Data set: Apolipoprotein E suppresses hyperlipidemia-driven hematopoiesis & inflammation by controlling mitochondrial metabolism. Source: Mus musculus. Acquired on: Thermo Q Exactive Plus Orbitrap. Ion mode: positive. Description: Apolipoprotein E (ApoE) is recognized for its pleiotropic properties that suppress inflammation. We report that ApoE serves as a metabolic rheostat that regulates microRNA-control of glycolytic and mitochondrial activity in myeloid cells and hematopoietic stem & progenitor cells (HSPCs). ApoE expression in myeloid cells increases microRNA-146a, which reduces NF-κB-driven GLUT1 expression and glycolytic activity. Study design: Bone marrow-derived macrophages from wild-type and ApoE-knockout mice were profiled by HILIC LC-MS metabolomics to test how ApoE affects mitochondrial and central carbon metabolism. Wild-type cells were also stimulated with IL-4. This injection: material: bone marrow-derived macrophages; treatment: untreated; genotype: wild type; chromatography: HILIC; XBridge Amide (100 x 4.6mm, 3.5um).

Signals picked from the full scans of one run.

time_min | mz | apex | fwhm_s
10.44 | 722.537 | 7.1e5 | 16
10.44 | 558.031 | 6.9e5 | 13
10.44 | 605.100 | 6.5e5 | 10
10.44 | 628.007 | 5.6e5 | 13
10.44 | 604.579 | 5.6e5 | 10
10.44 | 515.039 | 5.5e5 | 13
10.44 | 686.581 | 5.4e5 | 7
10.44 | 845.540 | 5.3e5 | 15
10.44 | 724.059 | 5.0e5 | 11
10.44 | 669.009 | 4.5e5 | 16
10.44 | 792.011 | 4.5e5 | 10
10.44 | 642.056 | 4.2e5 | 8
10.44 | 105.005 | 3.5e5 | 7
10.44 | 517.031 | 3.2e5 | 15
10.47 | 530.146 | 1.3e6 | 11
10.47 | 684.559 | 1.0e6 | 15
10.47 | 221.019 | 8.6e5 | 11
10.47 | 441.094 | 8.2e5 | 10
10.47 | 359.091 | 7.4e5 | 10
10.47 | 520.554 | 7.4e5 | 15
10.47 | 886.041 | 7.4e5 | 15
10.47 | 612.148 | 7.1e5 | 10
10.47 | 561.555 | 6.9e5 | 15
10.47 | 523.097 | 6.5e5 | 10
10.47 | 710.009 | 6.4e5 | 11
10.47 | 807.562 | 6.3e5 | 11
10.47 | 687.104 | 6.2e5 | 7
10.47 | 563.578 | 5.9e5 | 10
10.47 | 804.539 | 5.3e5 | 16
10.47 | 806.060 | 4.5e5 | 8
10.47 | 769.104 | 4.2e5 | 7
10.47 | 531.648 | 4.1e5 | 8
10.47 | 768.583 | 3.9e5 | 8
10.47 | 104.071 | 3.5e5 | 20
10.49 | 681.035 | 1.5e6 | 8
10.49 | 207.207 | 1.2e6 | 11
10.49 | 643.558 | 1.1e6 | 10
10.49 | 725.560 | 9.6e5 | 11
10.49 | 599.035 | 8.9e5 | 10
10.49 | 302.074 | 8.2e5 | 13
